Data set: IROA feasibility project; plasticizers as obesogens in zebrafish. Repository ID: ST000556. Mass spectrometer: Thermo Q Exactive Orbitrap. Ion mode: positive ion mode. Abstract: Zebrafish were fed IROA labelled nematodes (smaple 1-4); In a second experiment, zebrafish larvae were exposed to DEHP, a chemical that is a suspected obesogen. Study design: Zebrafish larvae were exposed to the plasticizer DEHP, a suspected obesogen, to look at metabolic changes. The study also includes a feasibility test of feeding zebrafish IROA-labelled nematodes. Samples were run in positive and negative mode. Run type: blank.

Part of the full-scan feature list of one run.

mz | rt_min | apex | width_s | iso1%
169.159 | 11.57 | 8.2e4 | 10 | 11
209.154 | 11.57 | 2.8e4 | 5 | -
343.295 | 11.57 | 2.3e4 | 3 | -
83.517 | 11.58 | 5.1e4 | 5 | -
81.014 | 11.58 | 1.8e4 | 3 | -
229.143 | 11.59 | 7.0e4 | 3 | -
127.111 | 11.59 | 2.7e4 | 16 | -
296.165 | 11.59 | 1.6e4 | 3 | -
293.109 | 11.60 | 4.2e4 | 2 | 23
315.090 | 11.60 | 2.7e4 | 3 | -
185.627 | 11.61 | 4.8e4 | 212 | -
83.517 | 11.61 | 4.0e4 | 2 | -
132.531 | 11.61 | 2.2e4 | 6 | -
272.221 | 11.61 | 1.9e4 | 3 | -
82.022 | 11.62 | 1.3e5 | 3 | -
91.505 | 11.62 | 2.4e4 | 5 | -
89.507 | 11.63 | 1.2e5 | 8 | -
81.070 | 11.63 | 3.3e4 | 3 | -
221.117 | 11.63 | 2.9e4 | 3 | -
243.099 | 11.63 | 1.7e4 | 3 | -
253.106 | 11.64 | 1.9e4 | 3 | -
82.022 | 11.65 | 1.2e5 | 3 | -
354.232 | 11.65 | 6.5e4 | 4 | 14
348.275 | 11.65 | 3.6e4 | 4 | 21
165.091 | 11.65 | 3.0e4 | 3 | -
306.263 | 11.65 | 1.8e4 | 3 | -
102.062 | 11.66 | 5.9e4 | 5 | -
83.517 | 11.66 | 4.3e4 | 1 | -
255.158 | 11.66 | 3.9e4 | 3 | -
165.128 | 11.66 | 2.1e4 | 4 | -
226.127 | 11.67 | 2.9e4 | 3 | 33
277.215 | 11.67 | 2.4e4 | 4 | -
197.625 | 11.67 | 1.8e4 | 2 | -
272.185 | 11.67 | 1.8e4 | 2 | -
211.133 | 11.67 | 2.8e4 | 4 | -
194.106 | 11.68 | 2.5e4 | 3 | -
369.195 | 11.68 | 2.4e4 | 4 | -
113.096 | 11.68 | 2.1e4 | 5 | -
185.100 | 11.68 | 2.0e4 | 4 | -
186.221 | 11.68 | 2.1e4 | 3 | -
82.519 | 11.68 | 1.7e4 | 13 | -
213.185 | 11.69 | 2.7e4 | 2 | -
88.023 | 11.69 | 1.3e5 | 8 | -
82.022 | 11.70 | 1.2e5 | 2 | -
370.245 | 11.71 | 1.8e4 | 103 | -
90.507 | 11.71 | 6.3e4 | 16 | -
73.532 | 11.71 | 5.0e4 | 3 | -
91.504 | 11.71 | 2.6e4 | 59 | -
333.263 | 11.71 | 2.1e4 | 2 | -
153.091 | 11.71 | 1.7e4 | 8 | -
89.507 | 11.72 | 1.0e5 | 6 | -
102.006 | 11.73 | 6.5e4 | 15 | -
221.151 | 11.74 | 1.8e4 | 3 | -
155.106 | 11.74 | 1.2e5 | 4 | 10
109.101 | 11.74 | 5.2e4 | 4 | -
83.517 | 11.74 | 4.9e4 | 6 | -
247.130 | 11.75 | 5.7e4 | 3 | 8
149.096 | 11.76 | 1.7e4 | 3 | -
732.543 | 11.78 | 1.9e4 | 5 | 40
239.127 | 11.78 | 1.7e4 | 3 | -
213.148 | 11.79 | 1.2e5 | 3 | 13
295.190 | 11.79 | 8.2e4 | 2 | 17
217.104 | 11.79 | 3.0e4 | 3 | -
195.101 | 11.79 | 2.0e4 | 5 | -
181.159 | 11.79 | 1.9e4 | 5 | -
279.157 | 11.79 | 2.2e4 | 40 | -
82.022 | 11.80 | 1.1e5 | 8 | -
249.145 | 11.80 | 2.1e4 | 4 | -
89.507 | 11.81 | 1.1e5 | 3 | -
265.178 | 11.81 | 3.8e4 | 3 | -
88.023 | 11.81 | 1.3e5 | 9 | -
305.171 | 11.81 | 4.1e4 | 3 | 22
837.256 | 11.81 | 5.3e4 | 2 | 43
309.130 | 11.81 | 2.1e4 | 2 | -
281.173 | 11.81 | 2.0e4 | 3 | -
299.185 | 11.82 | 5.0e4 | 2 | 19
196.110 | 11.82 | 2.0e4 | 2 | -
109.042 | 11.82 | 3.4e4 | 34 | -
82.019 | 11.82 | 2.3e4 | 7 | -
309.205 | 11.82 | 1.7e4 | 4 | -
327.216 | 11.83 | 2.2e4 | 2 | -
165.091 | 11.83 | 2.7e4 | 5 | -
73.532 | 11.84 | 4.9e4 | 5 | -
206.190 | 11.84 | 2.6e4 | 3 | -
89.507 | 11.84 | 9.9e4 | 2 | -
90.549 | 11.84 | 4.2e4 | 33 | -
172.169 | 11.85 | 6.8e4 | 2 | -
209.154 | 11.87 | 1.1e5 | 3 | -
89.507 | 11.87 | 1.1e5 | 1 | -
327.180 | 11.87 | 2.3e4 | 2 | -
221.151 | 11.87 | 1.8e4 | 4 | -
83.517 | 11.87 | 4.4e4 | 16 | -
90.507 | 11.88 | 5.6e4 | 9 | -
89.507 | 11.88 | 9.6e4 | 3 | -
237.111 | 11.88 | 3.0e4 | 2 | -
210.157 | 11.88 | 1.7e4 | 3 | -
82.022 | 11.89 | 1.1e5 | 7 | -
102.007 | 11.89 | 6.1e4 | 11 | -
275.163 | 11.89 | 1.8e4 | 3 | -
188.062 | 11.89 | 6.2e4 | 3 | -
176.554 | 11.89 | 5.1e4 | 2 | -
167.548 | 11.89 | 1.7e4 | 2 | -
158.027 | 11.90 | 3.0e4 | 3 | -
289.177 | 11.90 | 2.5e4 | 4 | -
113.059 | 11.90 | 2.1e4 | 12 | -
265.105 | 11.90 | 2.1e4 | 3 | -
333.262 | 11.90 | 1.8e4 | 3 | -
309.169 | 11.91 | 3.4e4 | 3 | 28
249.184 | 11.91 | 1.7e4 | 3 | -
92.024 | 11.91 | 1.6e4 | 1 | -
186.185 | 11.92 | 6.1e4 | 3 | 15
171.138 | 11.93 | 1.3e5 | 4 | 11
465.340 | 11.93 | 5.8e4 | 5 | -
487.322 | 11.94 | 4.2e4 | 5 | 28
265.179 | 11.94 | 3.0e4 | 3 | -
89.507 | 11.95 | 9.2e4 | 5 | -
102.028 | 11.96 | 2.8e4 | 1 | -
99.014 | 11.96 | 3.8e4 | 17 | -
157.122 | 11.97 | 1.3e5 | 3 | 11
88.023 | 11.97 | 1.2e5 | 6 | -
139.111 | 11.97 | 9.9e4 | 3 | 9
169.159 | 11.99 | 7.5e4 | 3 | 12
212.201 | 11.99 | 2.6e4 | 2 | -
229.179 | 12.01 | 2.7e4 | 3 | -
167.107 | 12.01 | 2.6e4 | 3 | -
102.060 | 12.01 | 5.7e4 | 26 | -
99.014 | 12.01 | 3.0e4 | 16 | -
88.023 | 12.02 | 1.2e5 | 2 | -
293.174 | 12.02 | 5.1e4 | 3 | 21
230.174 | 12.02 | 2.6e4 | 3 | -
216.096 | 12.02 | 2.0e4 | 2 | -
241.180 | 12.02 | 1.7e4 | 4 | -
82.022 | 12.02 | 1.0e5 | 4 | -
255.158 | 12.02 | 6.2e4 | 2 | 17
235.130 | 12.02 | 3.6e4 | 3 | -
213.148 | 12.02 | 2.7e4 | 4 | -
225.148 | 12.02 | 2.5e4 | 3 | -
259.189 | 12.02 | 3.8e4 | 3 | -
389.313 | 12.04 | 4.5e4 | 3 | 22
302.269 | 12.04 | 2.0e4 | 3 | -
367.332 | 12.04 | 7.1e4 | 3 | 24
201.185 | 12.05 | 1.6e4 | 14 | -
172.169 | 12.07 | 9.2e4 | 3 | 15
82.022 | 12.09 | 9.0e4 | 5 | -
263.162 | 12.09 | 1.9e4 | 4 | -
118.047 | 12.09 | 1.9e4 | 1 | -
185.153 | 12.09 | 6.5e4 | 5 | -
265.178 | 12.09 | 2.2e4 | 3 | -
191.179 | 12.10 | 2.2e4 | 5 | -
209.190 | 12.10 | 7.7e4 | 5 | -
88.023 | 12.11 | 1.3e5 | 10 | -
183.138 | 12.11 | 5.1e4 | 6 | 16
219.138 | 12.11 | 7.9e4 | 3 | 18
181.086 | 12.11 | 7.8e4 | 3 | 12
179.106 | 12.11 | 3.3e4 | 3 | -
73.532 | 12.12 | 4.3e4 | 7 | -
208.099 | 12.12 | 2.7e4 | 3 | -
238.156 | 12.12 | 1.8e4 | 3 | -
219.606 | 12.12 | 9.5e4 | 2 | 29
199.093 | 12.12 | 8.8e4 | 2 | 20
221.117 | 12.12 | 3.1e4 | 3 | -
151.075 | 12.12 | 2.5e4 | 4 | -
161.096 | 12.12 | 8.4e4 | 3 | -
328.211 | 12.12 | 7.8e4 | 3 | 17
165.054 | 12.12 | 3.5e4 | 3 | -
183.065 | 12.12 | 3.4e4 | 3 | -
318.206 | 12.12 | 2.8e4 | 2 | -
374.164 | 12.12 | 2.4e4 | 3 | -
239.201 | 12.12 | 2.4e4 | 2 | -
121.065 | 12.12 | 1.9e4 | 5 | -
187.585 | 12.12 | 1.8e4 | 2 | -
89.506 | 12.13 | 8.2e4 | 1 | -
341.196 | 12.13 | 2.2e4 | 2 | -
158.040 | 12.13 | 1.8e4 | 50 | -
419.241 | 12.13 | 3.3e4 | 3 | -
241.178 | 12.13 | 2.5e4 | 3 | -
90.507 | 12.14 | 5.7e4 | 18 | -
233.151 | 12.14 | 1.9e4 | 3 | -
253.179 | 12.15 | 2.0e4 | 3 | -
90.550 | 12.16 | 2.7e4 | 9 | -
70.514 | 12.16 | 1.9e4 | 9 | -
73.532 | 12.17 | 4.2e4 | 7 | -
83.517 | 12.17 | 3.5e4 | 7 | -
293.174 | 12.18 | 4.4e4 | 6 | 19
83.037 | 12.18 | 2.7e4 | 5 | -
204.588 | 12.18 | 2.4e4 | 3 | -
89.507 | 12.18 | 9.0e4 | 4 | -
216.096 | 12.18 | 8.8e4 | 2 | 23
255.122 | 12.18 | 2.9e4 | 2 | -
172.141 | 12.20 | 2.1e4 | 3 | -
82.022 | 12.20 | 8.9e4 | 7 | -
317.279 | 12.20 | 6.0e4 | 3 | -
153.127 | 12.20 | 5.7e4 | 3 | -
339.262 | 12.20 | 2.6e4 | 2 | -
161.987 | 12.20 | 2.2e4 | 9 | -
83.517 | 12.21 | 2.9e4 | 1 | -
337.235 | 12.21 | 1.6e4 | 3 | -
135.080 | 12.22 | 1.1e5 | 7 | 6
102.028 | 12.22 | 4.2e4 | 4 | -
309.169 | 12.22 | 9.4e4 | 2 | 23
